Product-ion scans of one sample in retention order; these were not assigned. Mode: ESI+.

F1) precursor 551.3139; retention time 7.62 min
50-100%: 551.314 | 4-15%: 549.381 549.412 549.338 338.091 549.294 223.059 267.133 371.095 317.202 320.894 237.104 117.094 477.234 395.207 478.244 | 0-4%: 133.079 157.093

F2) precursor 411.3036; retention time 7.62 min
50-100%: 411.306 | 4-15%: 243.172 187.076 409.286 409.231 255.237 97.101 393.341 127.074 409.210 395.292 329.242 173.089 191.102 123.116 187.139 281.236 | 0-4%: 224.125

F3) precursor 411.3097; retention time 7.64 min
50-100%: 105.040 393.365 284.188 189.125 371.255 191.118 393.332 267.216 193.142 260.203 382.242 282.200 298.241 285.236 | 15-50%: 127.114 287.284 391.324 177.173

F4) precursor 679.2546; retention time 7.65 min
50-100%: 365.132 337.103 | 15-50%: 366.133 | 4-15%: 338.104 367.137 365.047

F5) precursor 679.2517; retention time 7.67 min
50-100%: 365.133 337.099 | 15-50%: 366.139 | 4-15%: 338.103

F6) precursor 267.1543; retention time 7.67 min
50-100%: 265.264 | 15-50%: 251.238 | 4-15%: 85.975

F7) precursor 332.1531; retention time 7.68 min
50-100%: 149.057 | 15-50%: 239.230 175.136 | 4-15%: 291.224 150.062 150.021 264.234

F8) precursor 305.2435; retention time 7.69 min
50-100%: 225.141 289.286 137.113 303.169

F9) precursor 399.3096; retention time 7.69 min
50-100%: 143.071 | 15-50%: 125.060 132.991 131.087 381.301 390.362 121.092 239.234 97.055 173.138 189.054 215.174 240.235 383.340 216.185 116.079 257.159 97.069

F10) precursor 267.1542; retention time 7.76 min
50-100%: 267.154 | 15-50%: 251.209 265.225 205.198 250.122 | 4-15%: 250.160 233.175

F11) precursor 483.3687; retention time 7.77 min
50-100%: 483.372 | 15-50%: 173.108 481.325 217.132 239.236 126.096 357.283 441.355 467.369 100.081 | 4-15%: 333.307 481.404 445.378 241.191 378.179 203.174 171.107 227.127

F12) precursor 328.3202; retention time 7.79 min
50-100%: 326.199 97.105 197.110 309.291 | 15-50%: 123.109 167.117 311.313 109.098 326.385 153.162 135.120 123.088 139.146 291.147 177.166 310.274 107.088 277.281

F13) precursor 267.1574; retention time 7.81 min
50-100%: 95.084 239.228 251.195 191.098 265.141

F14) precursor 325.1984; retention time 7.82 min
50-100%: 325.196 | 4-15%: 226.097 97.065 149.134 265.248 227.199 284.252 211.128 267.258 284.289 188.941 | 0-4%: 266.244

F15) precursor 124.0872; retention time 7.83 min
50-100%: 124.086 | 15-50%: 124.063 | 4-15%: 123.962 123.091 124.160

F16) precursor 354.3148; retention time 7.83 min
50-100%: 331.304 | 15-50%: 313.310 310.286 155.130 335.324 337.277 335.196 349.315 332.312 117.071 | 4-15%: 109.079 314.269 351.330

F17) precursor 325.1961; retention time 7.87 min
50-100%: 325.199 | 4-15%: 171.133 247.244 269.125 307.199 283.265 | 0-4%: 319.876 167.135

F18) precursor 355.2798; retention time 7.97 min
50-100%: 355.276 | 15-50%: 331.290 331.316 | 4-15%: 107.053 332.318 312.978 96.085 349.306 197.097 97.031 270.232 273.142 239.240 313.287 155.851 131.083 353.255 | 0-4%: 163.034

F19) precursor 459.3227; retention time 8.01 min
50-100%: 459.321 | 4-15%: 457.307 187.127 | 0-4%: 303.293 440.351 234.166 243.202 416.367 273.092 423.310 303.210 439.384 454.014 320.221 347.256 360.087 151.149 189.148

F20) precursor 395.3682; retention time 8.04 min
50-100%: 393.337 95.086 145.104 337.091 | 15-50%: 161.136 120.075 185.126 187.141 187.107 377.336 393.275 133.085 283.212 134.103 93.076 127.100 153.168 199.134

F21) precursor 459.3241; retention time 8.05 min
50-100%: 459.320 | 4-15%: 457.359 439.351 | 0-4%: 441.374 191.162 440.348 439.314 183.126 161.127 131.091 267.226 272.159 443.351 411.331 331.227 421.323 457.229 382.296

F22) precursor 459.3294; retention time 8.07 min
50-100%: 459.323 | 15-50%: 457.369 | 4-15%: 439.356 457.317 439.318 423.331 174.133 440.372 315.204 153.134 | 0-4%: 123.085 250.180 137.125 411.362 245.217 199.137 271.195 337.063

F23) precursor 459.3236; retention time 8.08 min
50-100%: 459.325 | 15-50%: 411.336 457.360 439.361 439.306 440.357 303.213 | 4-15%: 457.303 457.233 261.113 146.026 136.086 247.158 441.366 149.091 263.196 165.096 442.349

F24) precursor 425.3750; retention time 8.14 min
50-100%: 425.369 | 15-50%: 205.189 175.148 191.181 229.194 207.169 189.154 245.230 180.982 423.355 272.225 231.209 423.277 271.251 257.226 329.283 407.387 177.166

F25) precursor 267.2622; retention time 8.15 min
50-100%: 97.104 85.103 249.129 95.079 249.253

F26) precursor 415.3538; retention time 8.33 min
50-100%: 415.353 | 15-50%: 413.262 | 0-4%: 175.113 397.342 109.099 413.343 379.327 159.107 271.205 398.356 145.103 212.137 183.116 201.165 157.100 267.204

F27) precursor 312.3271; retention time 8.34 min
50-100%: 149.056 | 15-50%: 117.101 100.085 | 4-15%: 255.210

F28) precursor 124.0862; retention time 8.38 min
50-100%: 124.086 | 4-15%: 124.051 123.088 123.050

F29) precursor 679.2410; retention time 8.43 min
50-100%: 365.138 337.102 | 15-50%: 366.135 677.468 | 4-15%: 338.108 213.107 158.113 367.126 106.034 339.112 241.129 213.126 191.192 233.178

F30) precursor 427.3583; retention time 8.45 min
50-100%: 127.073 107.086 78.040 97.099 205.199 165.129 241.161 123.115 231.151 159.115 149.139 161.037 225.173 293.227 409.335 407.375 408.346 175.140

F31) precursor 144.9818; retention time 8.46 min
50-100%: 121.969 | 15-50%: 98.074 121.936 131.958 122.950

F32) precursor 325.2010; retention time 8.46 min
50-100%: 325.197 | 4-15%: 323.251 189.093 207.891 153.127 323.171 | 0-4%: 307.217

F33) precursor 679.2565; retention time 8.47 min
50-100%: 365.136 | 15-50%: 337.100 366.141 338.111 | 4-15%: 677.464

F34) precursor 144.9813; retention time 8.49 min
50-100%: 144.984 121.967 | 15-50%: 103.957 | 4-15%: 131.943 131.958

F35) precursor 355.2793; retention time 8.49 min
50-100%: 250.089 339.317 353.295 97.097 | 15-50%: 338.349

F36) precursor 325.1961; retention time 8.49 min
50-100%: 325.198 | 4-15%: 286.981 137.092 323.191 219.142 159.107 309.178 245.156

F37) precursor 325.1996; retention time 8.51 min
50-100%: 325.195 | 15-50%: 267.163 | 4-15%: 209.196 323.181 306.237 289.277 305.257

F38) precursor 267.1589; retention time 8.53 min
50-100%: 267.158 | 4-15%: 136.989 263.943

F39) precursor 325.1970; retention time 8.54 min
50-100%: 325.196 | 4-15%: 125.131 192.091 265.242 | 0-4%: 281.343

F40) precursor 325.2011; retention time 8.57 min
50-100%: 325.198 | 4-15%: 117.072 147.044 215.157 186.087 269.133 286.266 285.176 179.151 175.112 | 0-4%: 307.298

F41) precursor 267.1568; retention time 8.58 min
50-100%: 267.156 | 15-50%: 125.100 249.148 | 4-15%: 137.066 251.160 155.048 265.065 239.144

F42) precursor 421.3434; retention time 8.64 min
50-100%: 421.340 217.163 | 15-50%: 173.138 218.160 191.183 199.150 180.983 | 4-15%: 419.271 127.157 217.109 403.334 189.153 279.211 217.206 203.132 189.172 239.143 419.242

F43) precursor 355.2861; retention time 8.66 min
50-100%: 256.241 286.311 326.289 312.317 299.255 353.279 | 15-50%: 311.169 284.277

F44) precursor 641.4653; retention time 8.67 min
50-100%: 337.105 639.466 | 15-50%: 325.195 638.484 216.118 139.022 639.534 453.351 195.134 243.127 441.283 338.116 622.520 251.176 397.347 325.135 202.157 411.366

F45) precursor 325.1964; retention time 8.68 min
50-100%: 325.200 | 4-15%: 267.258 323.191 179.138 287.129 290.026 | 0-4%: 321.375 289.909

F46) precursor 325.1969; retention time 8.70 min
50-100%: 325.195 | 4-15%: 281.141 183.065 263.015 290.157 309.227 323.213 227.200 269.144

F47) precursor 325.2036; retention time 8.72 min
50-100%: 325.204 | 4-15%: 245.161 173.107

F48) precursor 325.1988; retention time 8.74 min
50-100%: 325.200 | 4-15%: 245.208 291.135 213.049 265.143 280.115 323.167 266.104 | 0-4%: 301.980 190.075

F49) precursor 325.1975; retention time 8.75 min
50-100%: 325.201 | 4-15%: 310.225

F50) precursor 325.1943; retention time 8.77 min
50-100%: 269.230 173.117 98.984 125.065 181.041

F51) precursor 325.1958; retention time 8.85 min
50-100%: 325.200 | 15-50%: 117.086 127.107 | 4-15%: 81.037 269.119 267.123

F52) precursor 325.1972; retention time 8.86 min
50-100%: 325.194 | 4-15%: 171.123 307.194 130.037 218.097 323.163 267.096 279.163 269.145 309.217

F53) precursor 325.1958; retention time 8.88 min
50-100%: 325.193 | 15-50%: 323.189 307.220 109.010 | 4-15%: 269.129 271.735 284.282 265.253

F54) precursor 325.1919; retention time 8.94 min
50-100%: 220.887 255.135 274.700 136.992 287.134 | 15-50%: 307.195

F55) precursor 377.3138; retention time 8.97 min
50-100%: 377.314 | 15-50%: 252.168 149.042 251.183 82.071 105.067 375.203 211.118 98.986 | 4-15%: 195.117 226.168 125.128 133.092 211.150 237.159 307.238 183.122 201.047

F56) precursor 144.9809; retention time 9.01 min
50-100%: 144.980 121.965 | 15-50%: 131.962 | 4-15%: 131.944

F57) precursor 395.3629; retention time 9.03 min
50-100%: 395.367 | 15-50%: 393.294 | 4-15%: 161.136 159.119 145.095 157.097 85.104 143.087 337.092 81.068 162.135 159.097 275.241 199.111 149.128 178.165 159.078 193.202

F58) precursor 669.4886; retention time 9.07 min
50-100%: 669.485 | 4-15%: 365.143 | 0-4%: 667.421 325.203 667.516 366.119 191.188 268.025 666.480 228.208 338.128 522.483 525.388 183.093 277.049 125.101 118.090 233.073

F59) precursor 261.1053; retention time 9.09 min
50-100%: 261.107 | 4-15%: 107.052 241.942 215.092 | 0-4%: 244.218 82.093

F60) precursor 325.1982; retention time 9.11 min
50-100%: 325.201 | 4-15%: 165.090 289.186 251.234 323.193 323.164 307.173

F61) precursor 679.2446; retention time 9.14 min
50-100%: 365.136 | 15-50%: 337.104 366.130 | 4-15%: 338.108

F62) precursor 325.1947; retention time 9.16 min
50-100%: 119.082 179.107 272.168 281.188 202.118 | 15-50%: 309.184

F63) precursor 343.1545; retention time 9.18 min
50-100%: 163.075 | 15-50%: 105.033 | 4-15%: 163.012 327.206 341.206 341.132 80.946 301.077 284.107 249.190 341.286

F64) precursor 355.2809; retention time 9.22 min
50-100%: 355.284 | 4-15%: 268.105 335.279 340.155 229.135 222.038

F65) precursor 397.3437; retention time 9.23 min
50-100%: 397.341 395.362 121.065 | 4-15%: 179.177 263.270 111.120 133.098 161.089 151.119 288.240 141.166 275.278 201.173 85.105 313.279 131.085 175.103 133.070

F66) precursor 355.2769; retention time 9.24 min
50-100%: 355.272 | 15-50%: 353.261 | 4-15%: 353.064 116.103 297.196 295.140 353.232

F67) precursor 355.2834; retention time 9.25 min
50-100%: 339.230 | 15-50%: 353.246

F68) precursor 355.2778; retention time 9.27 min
50-100%: 355.282 | 4-15%: 222.054

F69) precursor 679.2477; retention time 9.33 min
50-100%: 365.133 | 15-50%: 337.105 366.136 | 4-15%: 677.525 338.107 283.258

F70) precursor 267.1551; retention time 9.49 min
50-100%: 267.154 | 15-50%: 249.152 138.111 | 0-4%: 223.794

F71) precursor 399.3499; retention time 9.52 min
50-100%: 109.063 191.139 | 15-50%: 121.087 259.178 161.127 397.352 227.155 367.210 382.354 287.282 151.148 355.986 111.111 283.243 344.146 97.105 137.117 110.070

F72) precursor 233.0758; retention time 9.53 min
50-100%: 233.077 | 4-15%: 98.071

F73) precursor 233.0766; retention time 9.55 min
50-100%: 233.076 | 4-15%: 190.887 174.073 195.770 | 0-4%: 170.024

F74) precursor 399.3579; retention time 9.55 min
50-100%: 399.361 | 15-50%: 97.066 | 4-15%: 228.191 213.160 109.058 135.107 397.389 397.269 201.162 177.125 337.097 297.198 339.107 199.147 259.167 231.175 191.182 382.339

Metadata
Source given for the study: environmental samples
Instrument: maXis
Setting: temperate forest facility
Method: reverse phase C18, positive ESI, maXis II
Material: soil swab near human cadaver
Treatment: cadaver decomposition
Title: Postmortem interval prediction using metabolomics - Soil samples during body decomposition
